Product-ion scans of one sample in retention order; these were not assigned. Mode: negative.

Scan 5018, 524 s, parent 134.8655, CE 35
75.0085 <5%>
99.9255 <100%>
134.8650 <47%>

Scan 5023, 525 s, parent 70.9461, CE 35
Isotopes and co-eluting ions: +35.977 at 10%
41.3755 <56%>
44.1988 <60%>
44.9370 <53%>
45.9663 <50%>
50.7274 <66%>
51.6912 <63%>
53.5411 <58%>
62.8919 <64%>
64.0110 <57%>
70.9459 <100%>

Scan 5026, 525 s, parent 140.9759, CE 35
41.9982 <6%>
44.9979 <7%>
59.0136 <100%>
67.0005 <5%>
70.9458 <53%>
71.9244 <4%>

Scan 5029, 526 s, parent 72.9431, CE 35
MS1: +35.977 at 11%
41.5654 <84%>
45.6363 <79%>
46.6414 <85%>
46.6885 <84%>
49.9891 <94%>
50.7274 <100%>
67.0776 <91%>

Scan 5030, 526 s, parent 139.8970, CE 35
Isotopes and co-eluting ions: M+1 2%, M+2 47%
41.9982 <100%>
50.7275 <6%>
115.3149 <3%>
139.8966 <20%>

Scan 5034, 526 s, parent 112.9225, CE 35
68.9955 <100%>

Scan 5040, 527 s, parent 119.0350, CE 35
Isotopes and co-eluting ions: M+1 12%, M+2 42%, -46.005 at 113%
59.0136 <100%>

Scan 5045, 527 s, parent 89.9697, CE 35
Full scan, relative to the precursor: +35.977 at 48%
40.0168 <45%>
43.0186 <100%>
44.0220 <70%>
54.0436 <49%>
67.9270 <43%>
76.0336 <46%>

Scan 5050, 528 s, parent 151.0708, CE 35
86.0511 <38%>
88.0667 <100%>
106.0773 <64%>
151.0704 <10%>

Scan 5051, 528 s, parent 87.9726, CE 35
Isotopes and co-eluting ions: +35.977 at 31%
40.0654 <4%>
41.9982 <100%>
44.0139 <8%>
44.9979 <22%>
75.9670 <3%>
86.0512 <5%>

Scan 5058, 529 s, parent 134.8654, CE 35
75.0085 <7%>
99.9255 <100%>
134.8650 <96%>

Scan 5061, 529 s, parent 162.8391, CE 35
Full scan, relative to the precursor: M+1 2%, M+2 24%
40.0534 <18%>
65.0143 <28%>
75.9117 <18%>
118.9923 <61%>
162.8388 <100%>

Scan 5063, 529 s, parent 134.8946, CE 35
75.0085 <6%>
99.9255 <68%>
134.8943 <100%>

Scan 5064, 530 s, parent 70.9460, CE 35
45.6856 <78%>
46.4243 <70%>
48.0317 <82%>
49.1442 <67%>
49.5168 <75%>
50.7275 <100%>
53.5358 <72%>
70.9460 <95%>

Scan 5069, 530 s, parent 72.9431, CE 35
47.7737 <87%>
50.7275 <100%>
55.0133 <87%>
62.8216 <80%>
67.5997 <83%>
68.6439 <83%>
72.9431 <97%>

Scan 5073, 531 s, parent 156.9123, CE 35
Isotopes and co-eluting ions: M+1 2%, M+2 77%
59.0135 <54%>
112.9221 <100%>

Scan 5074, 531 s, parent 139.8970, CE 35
41.9982 <100%>
139.8966 <15%>

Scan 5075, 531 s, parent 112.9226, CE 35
68.9955 <100%>

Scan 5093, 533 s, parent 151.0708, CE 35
59.0136 <3%>
86.0511 <37%>
88.0667 <100%>
106.0773 <63%>
118.8994 <6%>
151.0704 <9%>

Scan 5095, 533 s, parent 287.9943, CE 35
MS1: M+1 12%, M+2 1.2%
59.0136 <100%>
143.9517 <4%>

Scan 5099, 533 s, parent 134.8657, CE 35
99.9255 <100%>
134.8651 <6%>

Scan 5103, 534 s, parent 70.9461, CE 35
40.5325 <60%>
49.4987 <54%>
50.7276 <100%>
53.3881 <59%>

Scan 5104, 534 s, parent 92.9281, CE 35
57.9715 <7%>
59.0136 <100%>
60.0169 <21%>
64.0064 <35%>
65.0142 <59%>
65.9982 <24%>
67.0004 <7%>
81.0616 <7%>
92.9277 <75%>

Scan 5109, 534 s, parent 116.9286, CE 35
59.0136 <6%>
73.0292 <9%>
75.0085 <4%>
99.9255 <100%>
116.9282 <56%>

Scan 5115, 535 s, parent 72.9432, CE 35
46.3011 <47%>
50.7277 <100%>
53.3655 <39%>
54.5882 <42%>
55.0972 <46%>
56.1778 <39%>

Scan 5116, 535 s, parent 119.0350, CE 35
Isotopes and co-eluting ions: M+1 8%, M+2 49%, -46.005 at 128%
59.0136 <100%>

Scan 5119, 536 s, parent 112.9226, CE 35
68.9955 <100%>

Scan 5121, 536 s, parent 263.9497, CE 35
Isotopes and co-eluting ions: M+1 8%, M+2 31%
59.0136 <100%>
61.9882 <11%>
97.0120 <7%>
117.0250 <8%>
119.9073 <30%>
143.8646 <8%>
154.8886 <10%>
159.0181 <10%>
161.9177 <28%>
170.7986 <8%>
245.8791 <8%>

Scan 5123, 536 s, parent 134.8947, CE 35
99.9255 <68%>
134.8943 <100%>

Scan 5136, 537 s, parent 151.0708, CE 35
59.0136 <4%>
71.0137 <3%>
86.0511 <34%>
88.0668 <100%>
92.9278 <6%>
106.0773 <63%>
118.8995 <6%>
151.0704 <7%>

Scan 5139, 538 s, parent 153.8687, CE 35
41.9982 <3%>
64.9953 <2%>
68.9956 <2%>
78.9591 <2%>
97.0280 <3%>
118.8995 <14%>
133.8479 <2%>
153.8684 <100%>

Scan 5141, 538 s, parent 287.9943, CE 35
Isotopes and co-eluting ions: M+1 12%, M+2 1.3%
59.0136 <100%>
143.9517 <4%>

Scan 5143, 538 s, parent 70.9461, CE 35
42.0173 <74%>
47.9720 <70%>
50.7282 <100%>
53.1281 <68%>
56.3061 <78%>

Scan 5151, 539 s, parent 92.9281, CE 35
59.0136 <99%>
60.0170 <14%>
64.0064 <36%>
65.0143 <44%>
65.9983 <14%>
92.9278 <100%>

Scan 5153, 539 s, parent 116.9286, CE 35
59.0136 <5%>
73.0292 <6%>
75.0085 <4%>
99.9255 <100%>
116.9282 <53%>

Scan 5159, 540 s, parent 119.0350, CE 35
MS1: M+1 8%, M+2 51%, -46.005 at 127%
59.0136 <100%>

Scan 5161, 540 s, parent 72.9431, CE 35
42.9363 <64%>
43.8058 <76%>
44.9979 <100%>
55.0495 <64%>
55.4679 <64%>
55.4752 <66%>
60.9882 <69%>
63.1782 <57%>
65.2300 <63%>
66.5250 <71%>

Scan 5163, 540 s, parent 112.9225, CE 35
40.0189 <3%>
68.9955 <100%>

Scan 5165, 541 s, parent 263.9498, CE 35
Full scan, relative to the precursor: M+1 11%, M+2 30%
59.0136 <100%>
61.9881 <23%>
69.0496 <6%>
69.9129 <7%>
119.9072 <30%>
161.9180 <33%>
177.8083 <6%>
225.0471 <7%>
236.9060 <8%>

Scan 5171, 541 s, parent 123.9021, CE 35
41.9983 <7%>
61.9881 <17%>
66.0348 <5%>
94.0297 <8%>
123.9017 <100%>

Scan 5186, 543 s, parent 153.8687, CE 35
41.9982 <10%>
42.0600 <3%>
59.9212 <4%>
69.8772 <3%>
97.0279 <8%>
99.9971 <4%>
117.8962 <4%>
118.8993 <17%>
153.8682 <100%>

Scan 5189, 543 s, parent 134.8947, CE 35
99.9255 <66%>
134.8943 <100%>

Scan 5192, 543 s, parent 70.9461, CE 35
40.1068 <19%>
40.4120 <24%>
41.0029 <100%>
42.3699 <20%>
42.7432 <19%>
43.0084 <24%>
43.1810 <19%>
46.1628 <21%>
47.0419 <23%>
48.4894 <24%>
48.5078 <20%>
52.7379 <24%>
54.0729 <23%>
62.6442 <22%>
63.3169 <25%>

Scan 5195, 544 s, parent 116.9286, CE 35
59.0136 <5%>
73.0293 <5%>
99.9255 <100%>
116.9282 <54%>

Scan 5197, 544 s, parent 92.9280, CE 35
42.9704 <7%>
42.9743 <9%>
47.0022 <8%>
59.0136 <100%>
60.0169 <20%>
60.9515 <7%>
64.0065 <16%>
65.0142 <41%>
78.0081 <6%>
92.9278 <96%>

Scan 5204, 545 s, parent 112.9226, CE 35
40.0189 <3%>
68.9955 <100%>

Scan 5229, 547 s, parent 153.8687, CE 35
41.9982 <4%>
54.9963 <2%>
64.9923 <2%>
97.0281 <5%>
97.9520 <3%>
118.8995 <16%>
153.8684 <100%>

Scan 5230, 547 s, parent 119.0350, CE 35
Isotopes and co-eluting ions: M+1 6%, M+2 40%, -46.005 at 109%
59.0136 <100%>

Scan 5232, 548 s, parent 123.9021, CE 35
41.9982 <9%>
42.9425 <4%>
52.0619 <5%>
61.9881 <39%>
62.0738 <5%>
72.0804 <5%>
94.0296 <9%>
123.9018 <100%>

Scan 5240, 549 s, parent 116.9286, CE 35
59.0136 <6%>
73.0292 <3%>
99.9255 <100%>
116.9282 <56%>

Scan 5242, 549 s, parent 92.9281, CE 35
44.9980 <9%>
59.0136 <100%>
60.0169 <21%>
64.0065 <32%>
65.0143 <54%>
65.9983 <20%>
92.9278 <79%>

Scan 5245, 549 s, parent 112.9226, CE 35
68.9955 <100%>

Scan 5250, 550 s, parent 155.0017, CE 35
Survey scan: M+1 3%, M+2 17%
59.0136 <100%>

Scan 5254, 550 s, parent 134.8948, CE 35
99.9255 <64%>
134.8943 <100%>

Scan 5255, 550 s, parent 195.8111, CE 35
113.0212 <3%>
160.8419 <100%>
195.8110 <14%>

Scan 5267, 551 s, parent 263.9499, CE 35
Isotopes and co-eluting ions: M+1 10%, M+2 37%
47.0641 <6%>
55.9203 <6%>
59.0136 <100%>
79.9573 <6%>
113.8704 <6%>
117.9281 <10%>
119.9073 <37%>
120.8966 <6%>
143.8645 <12%>
145.8626 <6%>
160.8420 <25%>
161.9178 <27%>

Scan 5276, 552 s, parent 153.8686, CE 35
41.9982 <6%>
42.0091 <4%>
42.9145 <4%>
61.0829 <4%>
97.0280 <6%>
118.8993 <16%>
153.8683 <100%>

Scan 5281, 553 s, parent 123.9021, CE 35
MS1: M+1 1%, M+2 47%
41.9983 <9%>
61.9881 <44%>
66.0348 <6%>
94.0296 <9%>
123.9017 <100%>

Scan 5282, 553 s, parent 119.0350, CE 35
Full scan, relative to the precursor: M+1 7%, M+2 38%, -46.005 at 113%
59.0136 <100%>

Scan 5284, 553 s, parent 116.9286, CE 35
59.0135 <5%>
73.0292 <3%>
75.0085 <3%>
99.9255 <100%>
116.9282 <53%>

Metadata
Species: Homo sapiens
Instrument: Thermo Orbitrap Fusion Lumos Tribrid
Preparation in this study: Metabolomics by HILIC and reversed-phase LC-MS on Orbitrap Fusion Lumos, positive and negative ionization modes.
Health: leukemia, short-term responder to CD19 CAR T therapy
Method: HILIC negative mode
Treatment: untreated control
Material: CAR-T cells
This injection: outcome: Short term responders
Study: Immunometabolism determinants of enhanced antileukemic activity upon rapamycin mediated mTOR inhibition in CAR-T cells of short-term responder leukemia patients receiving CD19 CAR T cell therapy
